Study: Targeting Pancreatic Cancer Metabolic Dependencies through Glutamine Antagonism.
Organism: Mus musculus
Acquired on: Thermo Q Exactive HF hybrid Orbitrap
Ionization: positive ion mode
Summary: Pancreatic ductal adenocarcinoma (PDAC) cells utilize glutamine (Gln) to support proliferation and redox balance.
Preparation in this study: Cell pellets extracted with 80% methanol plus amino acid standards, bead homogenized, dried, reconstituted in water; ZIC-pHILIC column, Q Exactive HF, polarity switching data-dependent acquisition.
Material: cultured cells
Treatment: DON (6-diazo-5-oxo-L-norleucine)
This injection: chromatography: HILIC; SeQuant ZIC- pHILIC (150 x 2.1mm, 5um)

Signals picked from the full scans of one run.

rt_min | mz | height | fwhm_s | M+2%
6.44 | 74.0607 | 6.7e4 | 12 | -
6.46 | 90.0554 | 1.5e5 | 20 | -
6.46 | 121.8878 | 1.1e5 | 10 | -
6.46 | 77.9972 | 8.5e4 | 7 | -
6.46 | 178.0530 | 3.7e4 | 20 | -
6.49 | 121.8863 | 1.1e5 | 8 | -
6.49 | 78.0192 | 9.2e4 | 11 | -
6.49 | 121.9082 | 9.2e4 | 8 | -
6.49 | 121.8656 | 9.0e4 | 8 | -
6.49 | 77.9968 | 8.7e4 | 14 | -
6.51 | 88.0761 | 9.6e4 | 8 | -
6.51 | 121.9098 | 8.8e4 | 10 | -
6.51 | 617.3592 | 4.5e4 | 32 | -
6.53 | 78.0087 | 6.9e4 | 15 | -
6.53 | 112.1122 | 5.2e4 | 14 | -
6.53 | 175.1075 | 3.5e4 | 12 | -
6.53 | 230.2475 | 3.4e4 | 34 | -
6.55 | 212.1502 | 2.0e5 | 9 | -
6.55 | 174.0760 | 3.8e4 | 18 | -
6.57 | 289.0398 | 5.8e4 | 16 | -
6.57 | 726.5405 | 3.4e4 | 24 | -
6.57 | 380.1726 | 3.4e4 | 141 | -
6.57 | 100.0396 | 3.3e4 | 37 | -
6.60 | 241.1541 | 2.3e5 | 28 | -
6.60 | 172.1158 | 1.6e5 | 243 | -
6.60 | 78.0204 | 8.7e4 | 8 | -
6.60 | 211.9838 | 5.8e4 | 9 | -
6.60 | 198.1235 | 3.3e4 | 68 | -
6.62 | 77.9979 | 9.8e4 | 8 | -
6.64 | 228.2069 | 4.7e4 | 37 | -
6.64 | 217.1068 | 3.5e4 | 48 | -
6.64 | 706.5917 | 3.5e4 | 38 | -
6.66 | 212.2058 | 6.3e4 | 10 | -
6.66 | 761.6229 | 4.0e4 | 45 | -
6.66 | 192.0863 | 3.5e4 | 22 | -
6.69 | 158.0811 | 5.9e4 | 23 | -
6.69 | 776.6056 | 4.1e4 | 16 | -
6.69 | 229.1542 | 3.5e4 | 25 | -
6.71 | 245.0764 | 1.4e5 | 18 | -
6.71 | 251.0536 | 6.0e4 | 25 | -
6.71 | 127.0502 | 3.4e4 | 14 | -
6.73 | 121.8656 | 1.4e5 | 7 | -
6.73 | 267.0580 | 9.1e4 | 13 | -
6.73 | 478.1449 | 8.6e4 | 19 | -
6.73 | 754.5336 | 6.9e4 | 32 | -
6.73 | 767.5732 | 3.6e4 | 21 | -
6.73 | 578.2723 | 3.5e4 | 55 | -
6.73 | 252.0483 | 3.4e4 | 33 | -
6.76 | 121.8886 | 2.0e5 | 6 | -
6.76 | 78.0201 | 1.6e5 | 6 | -
6.76 | 487.5653 | 7.4e4 | 19 | -
6.76 | 72.0450 | 5.4e4 | 22 | -
6.76 | 78.0131 | 5.3e4 | 21 | -
6.76 | 255.1444 | 5.3e4 | 30 | -
6.76 | 93.0703 | 4.7e4 | 17 | -
6.76 | 210.0499 | 4.3e4 | 25 | -
6.78 | 132.0654 | 1.7e5 | 25 | -
6.78 | 166.0472 | 1.3e5 | 17 | -
6.78 | 120.0570 | 1.2e5 | 16 | -
6.78 | 120.1051 | 1.1e5 | 20 | -
6.78 | 78.0307 | 7.6e4 | 9 | -
6.78 | 835.6633 | 7.4e4 | 17 | -
6.78 | 176.1563 | 7.3e4 | 18 | -
6.78 | 77.9862 | 6.6e4 | 17 | -
6.78 | 822.6549 | 6.3e4 | 25 | -
6.78 | 289.6399 | 4.4e4 | 69 | -
6.78 | 110.0734 | 4.1e4 | 9 | -
6.78 | 70.0658 | 4.1e4 | 14 | -
6.78 | 302.3044 | 3.9e4 | 14 | -
6.78 | 798.5383 | 3.8e4 | 30 | -
6.78 | 212.7682 | 3.6e4 | 59 | -
6.78 | 725.5546 | 3.2e4 | 18 | -
6.81 | 144.0806 | 2.5e5 | 17 | -
6.81 | 212.0396 | 2.4e5 | 28 | -
6.81 | 91.0546 | 2.0e5 | 18 | -
6.81 | 212.1496 | 1.9e5 | 10 | -
6.81 | 78.0203 | 1.8e5 | 10 | -
6.81 | 121.9107 | 1.6e5 | 9 | -
6.81 | 110.0778 | 6.9e4 | 13 | -
6.81 | 816.6068 | 6.4e4 | 24 | -
6.81 | 211.9825 | 6.3e4 | 36 | -
6.81 | 121.9008 | 4.7e4 | 24 | -
6.81 | 77.0389 | 4.3e4 | 20 | -
6.81 | 102.0466 | 3.8e4 | 14 | -
6.81 | 141.1384 | 3.6e4 | 81 | -
6.81 | 741.5584 | 3.4e4 | 19 | -
6.83 | 137.0742 | 2.3e5 | 6 | -
6.83 | 77.9977 | 1.8e5 | 16 | -
6.83 | 158.0897 | 1.5e5 | 16 | -
6.83 | 152.1073 | 1.4e5 | 14 | -
6.83 | 78.0089 | 1.4e5 | 14 | -
6.83 | 190.0861 | 9.5e4 | 17 | -
6.83 | 114.0727 | 9.3e4 | 17 | -
6.83 | 98.0779 | 8.0e4 | 13 | -
6.83 | 199.1160 | 7.9e4 | 12 | -
6.83 | 167.0832 | 7.3e4 | 14 | -
6.83 | 178.1175 | 5.4e4 | 14 | -
6.83 | 121.8976 | 4.9e4 | 13 | -
6.83 | 174.1066 | 4.5e4 | 20 | -
6.83 | 121.9173 | 3.3e4 | 40 | -
6.85 | 131.0489 | 2.0e5 | 16 | -
6.85 | 88.0761 | 1.2e5 | 17 | -
6.85 | 107.0493 | 1.2e5 | 17 | -
6.85 | 120.1044 | 1.1e5 | 13 | -
6.87 | 121.8664 | 2.2e5 | 12 | -
6.87 | 140.0790 | 1.6e5 | 18 | -
6.87 | 78.0082 | 1.5e5 | 7 | -
6.87 | 300.2888 | 1.1e5 | 50 | -
6.87 | 78.0312 | 9.6e4 | 14 | -
6.87 | 121.8435 | 7.4e4 | 18 | -
6.87 | 121.0778 | 7.3e4 | 12 | -
6.87 | 121.9326 | 6.9e4 | 23 | -
6.87 | 78.0140 | 6.1e4 | 14 | -
6.87 | 531.4060 | 5.4e4 | 37 | -
6.87 | 212.8279 | 5.0e4 | 38 | -
6.87 | 121.9213 | 4.0e4 | 29 | -
6.87 | 93.7464 | 3.9e4 | 32 | -
6.87 | 187.1076 | 3.2e4 | 138 | -
6.90 | 121.9110 | 2.1e5 | 9 | -
6.90 | 77.9970 | 1.8e5 | 7 | -
6.90 | 78.0192 | 1.3e5 | 7 | -
6.90 | 487.5562 | 1.2e5 | 35 | -
6.90 | 166.1251 | 1.1e5 | 18 | -
6.90 | 162.0759 | 1.1e5 | 27 | -
6.90 | 120.0574 | 8.3e4 | 14 | -
6.90 | 77.9858 | 8.2e4 | 32 | -
6.90 | 176.0715 | 6.7e4 | 10 | -
6.90 | 129.1317 | 5.6e4 | 11 | -
6.90 | 137.0790 | 5.5e4 | 18 | -
6.90 | 137.0700 | 5.5e4 | 21 | -
6.90 | 315.2995 | 4.2e4 | 38 | -
6.90 | 215.1019 | 3.8e4 | 44 | -
6.90 | 137.0113 | 3.6e4 | 17 | -
6.90 | 77.9741 | 3.6e4 | 79 | -
6.90 | 113.1074 | 3.5e4 | 24 | -
6.93 | 136.9873 | 1.6e5 | 13 | -
6.93 | 77.9867 | 8.4e4 | 14 | -
6.93 | 121.8955 | 6.7e4 | 22 | -
6.93 | 137.0659 | 6.2e4 | 21 | -
6.93 | 311.1475 | 5.1e4 | 11 | -
6.93 | 487.3876 | 5.0e4 | 21 | -
6.93 | 137.0028 | 4.5e4 | 21 | -
6.93 | 204.0869 | 4.5e4 | 23 | -
6.93 | 78.0016 | 4.4e4 | 12 | -
6.93 | 121.9050 | 3.8e4 | 56 | -
6.93 | 121.9188 | 3.3e4 | 17 | -
6.95 | 121.8677 | 2.2e5 | 8 | -
6.95 | 121.9124 | 2.0e5 | 14 | -
6.95 | 77.9984 | 1.8e5 | 5 | -
6.95 | 78.0095 | 1.5e5 | 7 | -
6.95 | 78.0219 | 1.4e5 | 11 | -
6.95 | 137.4261 | 9.0e4 | 8 | -
6.95 | 137.0620 | 8.4e4 | 20 | -
6.95 | 137.0632 | 8.2e4 | 13 | -
6.95 | 144.0653 | 7.4e4 | 35 | -
6.95 | 121.9332 | 7.1e4 | 28 | -
6.95 | 121.8456 | 6.9e4 | 8 | -
6.95 | 121.9145 | 6.4e4 | 10 | -
6.95 | 137.1081 | 5.4e4 | 17 | -
6.95 | 78.0012 | 4.3e4 | 27 | -
6.95 | 78.0276 | 4.0e4 | 21 | -
6.95 | 78.0545 | 3.6e4 | 27 | -
6.95 | 216.6941 | 3.4e4 | 8 | -
6.95 | 67.0295 | 3.2e4 | 17 | -
6.97 | 121.8889 | 2.2e5 | 24 | -
6.97 | 121.8672 | 2.1e5 | 21 | -
6.97 | 487.7397 | 4.7e4 | 22 | -
6.97 | 241.9915 | 3.6e4 | 15 | -
6.97 | 130.9663 | 3.5e4 | 18 | -
6.99 | 78.0206 | 2.0e5 | 9 | -
6.99 | 94.0403 | 9.4e4 | 24 | -
6.99 | 121.8696 | 5.9e4 | 29 | -
6.99 | 120.0658 | 5.4e4 | 29 | -
6.99 | 151.0611 | 5.1e4 | 15 | -
6.99 | 330.0590 | 4.2e4 | 16 | -
6.99 | 141.1386 | 4.0e4 | 20 | -
7.01 | 273.0831 | 1.9e5 | 14 | -
7.01 | 78.0190 | 1.6e5 | 7 | -
7.01 | 136.6664 | 1.3e5 | 21 | -
7.01 | 137.4265 | 1.1e5 | 11 | -
7.01 | 370.1141 | 1.1e5 | 19 | -
7.01 | 136.6973 | 1.1e5 | 22 | -
7.01 | 137.3952 | 9.9e4 | 16 | -
7.01 | 78.0310 | 7.0e4 | 28 | -
7.01 | 656.2502 | 6.6e4 | 18 | -
7.01 | 121.8942 | 5.4e4 | 30 | -
7.01 | 121.8605 | 4.1e4 | 25 | -
7.01 | 792.6094 | 4.1e4 | 6 | -
7.01 | 120.0192 | 3.7e4 | 10 | -
7.01 | 129.1385 | 3.6e4 | 17 | -
7.01 | 487.7324 | 3.6e4 | 40 | -
7.01 | 115.1231 | 3.4e4 | 30 | -
7.01 | 78.0046 | 3.4e4 | 25 | -
7.03 | 121.9092 | 1.8e5 | 9 | -
7.03 | 121.8864 | 1.8e5 | 9 | -
7.03 | 137.1042 | 1.6e5 | 13 | -
7.03 | 78.0184 | 1.5e5 | 5 | -
7.03 | 78.0074 | 1.2e5 | 10 | -
7.03 | 178.0720 | 9.5e4 | 17 | -
7.03 | 239.9935 | 8.9e4 | 13 | -
